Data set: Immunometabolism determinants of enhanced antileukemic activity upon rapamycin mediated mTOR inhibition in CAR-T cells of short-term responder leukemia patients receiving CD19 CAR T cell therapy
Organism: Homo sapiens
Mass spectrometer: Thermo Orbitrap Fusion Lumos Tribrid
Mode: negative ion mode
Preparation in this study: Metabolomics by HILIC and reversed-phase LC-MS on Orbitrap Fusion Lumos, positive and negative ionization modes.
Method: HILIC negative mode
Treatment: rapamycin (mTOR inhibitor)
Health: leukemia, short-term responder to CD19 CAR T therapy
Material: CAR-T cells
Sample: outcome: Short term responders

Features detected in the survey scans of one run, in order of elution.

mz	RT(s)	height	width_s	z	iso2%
155.8657	582	2.3e5	2	-	-
195.8110	582	2.2e5	2	-	-
255.8222	582	1.7e5	3	-	-
199.8050	582	1.5e5	4	-	-
298.0699	582	1.4e5	9	-	-
213.8798	582	1.3e5	8	-	-
132.9002	582	1.3e5	11	-	-
137.8919	582	1.2e5	10	-	-
116.0100	582	1.2e5	4	-	-
161.9137	582	9.5e4	54	-	-
121.9441	582	9.0e4	45	-	-
300.0671	582	6.1e4	11	-	-
168.9141	582	5.8e4	25	-	-
157.8629	582	5.0e4	6	-	-
215.8767	582	4.8e4	11	-	-
325.0889	584	1.3e5	9	1	-
235.9536	584	3.0e5	31	-	-
98.0248	584	1.9e5	8	-	-
201.9061	584	4.8e4	26	-	-
218.1033	585	1.0e5	4	-	-
155.0018	585	4.8e5	48	-	-
144.9235	585	6.1e4	16	-	-
212.0905	585	4.3e4	6	-	-
117.9287	586	3.2e5	60	-	-
201.0255	586	8.4e4	29	-	-
273.8911	586	4.7e4	6	-	-
96.9763	586	2.6e5	27	-	-
172.8305	586	1.5e5	25	1	43
187.8611	586	6.3e4	19	-	-
177.9031	586	4.3e4	17	-	-
255.9268	586	4.2e4	10	-	-
170.8332	587	2.8e5	24	-	-
168.8362	587	1.8e5	24	-	-
325.0243	587	1.0e5	6	-	-
116.0100	588	1.4e5	7	-	-
196.9019	588	8.2e4	14	-	-
352.0433	588	7.9e4	6	-	-
254.9609	588	6.3e4	6	-	-
236.9712	588	5.8e4	10	-	-
299.0060	588	4.1e4	6	-	-
327.0213	588	4.0e4	7	-	-
234.9758	588	1.5e5	28	-	-
118.9696	588	4.8e4	14	-	-
349.0687	588	4.4e4	5	-	-
116.9725	589	1.5e5	14	-	-
256.9610	589	8.0e4	5	-	-
340.9983	589	4.0e4	2	-	-
236.9529	589	2.2e5	29	-	-
108.9020	589	1.4e5	3	-	-
154.9475	589	1.3e5	8	-	-
135.9209	589	1.1e5	2	-	-
110.8991	589	9.1e4	3	-	-
173.9575	589	6.1e4	8	-	-
239.0076	589	5.8e4	2	-	-
143.9915	589	5.3e4	6	-	-
116.0353	589	4.7e4	37	-	-
232.9796	589	4.6e4	7	-	-
270.9350	589	4.4e4	2	-	-
132.9464	590	3.0e5	2	-	-
196.9943	590	2.7e5	8	-	-
263.0520	590	1.7e5	3	1	-
162.9399	590	1.6e5	2	-	-
134.9436	590	9.4e4	21	-	-
198.9904	590	4.4e4	5	-	-
221.0307	590	2.9e5	3	-	-
159.9653	590	1.9e5	3	-	-
87.0200	590	1.7e5	3	-	-
328.9005	590	1.0e5	5	-	-
426.8773	590	9.1e4	3	-	-
281.1077	590	7.8e4	2	-	-
244.0827	590	7.0e4	2	-	-
273.9787	590	6.4e4	3	-	-
262.0931	590	5.3e4	2	-	-
428.8754	590	4.9e4	5	-	-
263.0972	591	3.5e5	4	-	-
147.0676	591	5.6e4	4	-	-
233.0867	591	5.2e4	3	-	-
210.9626	592	8.3e4	9	-	-
730.8388	592	4.1e4	7	-	-
128.9596	593	1.1e5	6	-	-
147.9466	593	5.6e4	70	-	-
132.9465	594	2.1e5	6	-	-
115.0401	594	1.7e5	5	1	-
171.0065	594	7.9e4	5	-	-
156.7205	594	4.1e4	6	-	-
436.9065	594	4.3e5	6	1	28
240.9523	594	2.5e5	5	1	17
534.8838	594	1.8e5	6	1	42
632.8614	594	1.2e5	6	1	39
356.9415	594	9.9e4	5	-	-
394.2520	594	9.7e4	6	-	-
552.8967	594	5.5e4	5	-	-
97.9772	594	4.6e4	6	-	-
187.0014	594	4.1e4	9	-	-
646.8772	595	4.6e5	6	1	45
228.0643	595	1.5e5	6	1	-
744.8547	595	1.4e5	6	1	63
454.9193	595	9.6e4	5	-	-
146.9261	595	4.8e4	6	-	-
650.8747	595	4.7e4	5	-	-
324.9136	595	4.5e4	6	-	-
139.9757	595	4.0e4	6	-	-
130.9312	596	1.1e5	7	-	-
280.9656	596	5.8e4	8	-	-
132.9295	596	4.7e4	7	-	-
130.0874	597	4.3e5	7	1	-
123.9020	597	5.3e4	2	-	-
112.9225	598	2.5e5	5	-	-
115.0401	598	1.8e5	3	-	-
114.9205	598	9.4e4	19	-	-
114.9363	598	6.9e4	29	-	-
102.0098	598	5.4e4	12	-	-
221.0601	598	5.3e4	7	-	-
134.0473	598	5.0e4	7	-	-
221.0307	599	2.8e5	3	-	-
87.0088	599	2.6e5	15	-	-
114.0197	599	5.6e4	28	-	-
273.9787	599	5.5e4	4	-	-
330.9006	599	5.0e4	25	-	-
87.0200	599	2.6e5	9	-	-
123.9021	599	1.8e5	27	-	-
434.9482	599	9.1e4	11	1	22
532.9251	599	4.2e4	7	-	-
85.0044	600	2.6e5	9	-	-
112.9226	600	2.5e5	6	-	-
159.9653	600	2.4e5	9	-	-
336.9711	600	1.1e5	18	-	-
238.9940	600	6.6e4	23	-	-
132.9464	600	2.4e5	5	-	-
466.8889	600	4.1e4	8	-	-
125.8999	601	7.5e4	27	-	-
162.9399	602	1.9e5	12	-	-
368.9122	603	4.9e4	14	-	-
116.0353	603	1.1e5	7	-	-
98.0248	603	9.1e4	31	-	-
96.9763	604	2.3e5	6	-	-
135.9209	605	9.4e4	15	-	-
108.9020	605	8.9e4	12	-	-
252.9784	605	6.5e4	17	-	-
176.9494	605	5.8e4	23	-	-
110.8991	605	5.8e4	12	-	-
115.9207	605	4.9e4	16	-	-
158.9391	605	3.8e5	9	-	-
155.0019	606	3.9e5	11	-	-
236.9528	606	2.8e5	11	-	-
250.9816	607	1.5e5	19	-	-
100.9337	607	9.6e4	15	-	-
212.9648	607	5.3e4	19	-	-
144.9235	607	4.6e4	14	-	-
196.9018	607	5.9e4	20	-	-
235.0758	607	4.6e4	19	-	-
177.0339	608	9.0e4	6	-	-
113.9890	608	7.3e4	27	-	-
98.9069	608	4.5e4	49	-	-
194.9059	609	3.2e5	20	-	-
112.9226	609	2.4e5	15	-	-
256.9610	609	1.3e5	22	-	-
314.9802	609	6.0e4	26	-	-
212.9272	609	4.5e4	20	-	-
154.9474	610	2.1e5	25	-	-
272.8832	610	7.6e4	19	-	-
270.9350	610	7.4e4	23	-	-
248.9734	610	7.2e4	28	-	-
99.9258	610	5.7e4	23	-	-
116.0100	610	5.3e4	21	-	-
217.0483	610	2.7e5	14	-	-
174.9540	610	1.6e5	25	-	-
278.0005	610	1.0e5	21	-	-
219.0454	610	9.5e4	14	-	-
148.0438	610	9.0e4	7	-	-
237.9497	610	8.4e4	19	-	-
244.0674	610	6.9e4	14	-	-
115.0037	611	1.5e5	24	-	-
173.9575	611	1.1e5	24	-	-
173.0042	611	8.5e4	19	-	-
134.8947	611	5.9e4	17	-	-
310.9022	611	5.7e4	18	-	-
218.0604	611	5.4e4	5	-	-
195.9058	611	5.2e4	17	-	-
290.9422	611	4.2e4	18	-	-
119.9470	612	9.0e4	21	-	-
234.9210	612	7.0e4	20	-	-
99.9715	612	4.2e4	24	-	-
114.9341	613	6.9e4	21	-	-
155.0018	613	4.7e5	6	-	-
232.9247	613	4.4e5	20	-	-
210.9313	613	2.9e5	20	-	-
286.9120	613	2.2e5	15	-	-
349.0479	613	1.5e5	13	1	-
260.0710	613	1.2e5	20	-	-
325.0035	613	7.8e4	12	-	-
233.9243	613	6.9e4	20	-	-
352.0224	613	5.4e4	12	-	-
92.9280	613	4.4e4	20	-	-
235.9536	614	3.2e5	17	-	-
313.9310	614	1.3e5	16	-	-
288.9088	614	9.2e4	15	-	-
292.9459	614	8.0e4	21	-	-
86.0248	615	1.1e5	5	-	-
114.9205	615	8.8e4	7	-	-
